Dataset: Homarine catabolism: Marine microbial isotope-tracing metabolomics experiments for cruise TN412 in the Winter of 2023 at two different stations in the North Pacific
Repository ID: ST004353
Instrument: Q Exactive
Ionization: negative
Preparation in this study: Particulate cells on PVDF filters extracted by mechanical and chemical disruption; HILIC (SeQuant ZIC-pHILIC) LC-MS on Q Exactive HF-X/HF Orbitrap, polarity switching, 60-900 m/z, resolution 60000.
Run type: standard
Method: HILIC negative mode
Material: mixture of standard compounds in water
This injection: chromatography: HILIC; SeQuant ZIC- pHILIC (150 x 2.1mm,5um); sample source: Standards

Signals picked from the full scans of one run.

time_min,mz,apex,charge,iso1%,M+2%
11.69,106.980,3.3e4,-,-,-
11.71,138.952,8.1e4,-,-,-
11.71,228.070,7.9e4,-,-,-
11.72,146.024,4.6e4,-,-,-
11.74,171.932,9.5e4,-,-,-
11.74,140.958,7.4e4,-,-,-
11.74,282.925,5.7e4,-,-,-
11.74,165.040,3.5e4,-,-,-
11.75,269.964,6.1e4,-,-,-
11.75,341.109,2.9e4,-,-,-
11.77,302.911,1.8e5,-,-,-
11.78,180.958,5.5e4,-,-,-
11.78,140.965,5.1e4,-,-,-
11.80,188.939,9.2e4,-,-,-
11.80,144.975,3.0e4,-,-,-
11.81,206.046,5.5e4,-,-,-
11.84,342.048,5.7e4,-,-,-
11.86,280.029,8.4e4,-,-,-
11.88,413.092,7.7e4,-,-,-
11.88,167.057,5.2e4,-,-,-
11.88,199.170,5.1e4,-,-,-
11.89,272.991,5.3e4,-,-,-
11.89,86.024,3.7e4,-,-,-
11.91,257.026,1.0e5,-,-,-
11.91,129.018,7.3e4,-,-,-
11.91,245.997,5.1e4,-,-,-
11.91,140.032,4.9e4,-,-,-
11.91,157.011,4.7e4,-,-,-
11.91,143.070,3.4e4,-,-,-
11.92,122.966,1.5e5,-,-,-
11.94,61.036,7.2e4,-,-,-
11.94,239.015,4.6e4,-,-,-
11.95,61.027,8.4e4,-,-,-
11.97,337.906,8.1e4,-,-,-
11.97,87.008,5.7e4,-,-,-
11.97,232.924,5.0e4,-,-,-
11.98,162.959,1.3e5,-,-,-
11.98,141.000,1.3e5,-,-,-
11.98,74.993,1.1e5,-,-,-
11.98,61.003,7.7e4,-,-,-
11.98,134.972,4.8e4,-,-,-
11.98,257.013,4.0e4,-,-,-
12.00,61.115,2.0e5,-,-,-
12.00,180.957,6.5e4,-,-,-
12.00,65.013,5.7e4,-,-,-
12.00,77.968,3.7e4,-,-,-
12.01,222.915,9.1e4,-,-,-
12.01,228.932,8.0e4,-,-,-
12.01,174.954,6.4e4,-,-,-
12.01,250.948,5.4e4,-,-,-
12.01,314.886,3.8e4,-,-,-
12.01,157.086,3.7e4,-,-,-
12.03,156.942,1.3e5,-,-,-
12.03,166.957,6.8e4,-,-,-
12.03,341.109,4.8e4,-,-,-
12.03,235.953,4.2e4,-,-,-
12.06,194.939,9.4e4,-,-,-
12.06,143.070,3.7e4,-,-,-
12.09,91.021,1.9e5,-,-,-
12.09,61.004,9.2e4,-,-,-
12.09,724.076,6.2e4,-,-,-
12.09,91.029,4.0e4,-,-,-
12.11,339.905,4.4e4,-,-,-
12.14,390.020,7.3e4,-,-,-
12.15,684.084,1.7e5,-,-,-
12.15,562.036,9.0e4,-,-,-
12.15,283.629,4.8e4,-,-,-
12.17,368.038,1.9e5,-,-,-
12.20,664.108,8.6e4,-,-,-
12.20,424.034,6.2e4,-,-,-
12.20,145.122,3.5e4,-,-,-
12.21,165.019,1.4e5,-,-,-
12.21,99.044,2.7e4,-,-,-
12.24,273.992,4.3e4,-,-,-
12.26,147.029,6.5e4,-,-,-
12.27,208.020,1.1e5,-,-,-
12.27,320.011,6.3e4,-,-,-
12.29,337.063,3.1e4,-,-,-
12.30,61.027,8.6e4,-,-,-
12.30,394.134,4.6e4,-,-,-
12.32,315.081,6.5e4,-,-,-
12.32,202.003,5.3e4,-,-,-
12.32,199.170,5.2e4,-,-,-
12.32,212.876,4.6e4,-,-,-
12.32,151.039,3.6e4,-,-,-
12.33,323.053,7.3e4,-,-,-
12.37,226.954,3.8e4,-,-,-
12.37,110.071,2.8e4,-,-,-
12.38,365.106,5.3e4,-,-,-
12.38,82.960,3.2e4,-,-,-
12.40,451.206,6.3e4,-,-,-
12.40,114.935,3.4e4,-,-,-
12.41,402.107,1.0e5,-,-,-
12.43,61.115,1.8e5,-,-,-
12.43,175.999,1.6e5,-,-,-
12.43,232.020,8.0e4,-,-,-
12.43,100.076,6.1e4,-,-,-
12.43,226.096,5.8e4,-,-,-
12.44,365.064,1.2e5,-,-,-
12.44,436.145,6.1e4,-,-,-
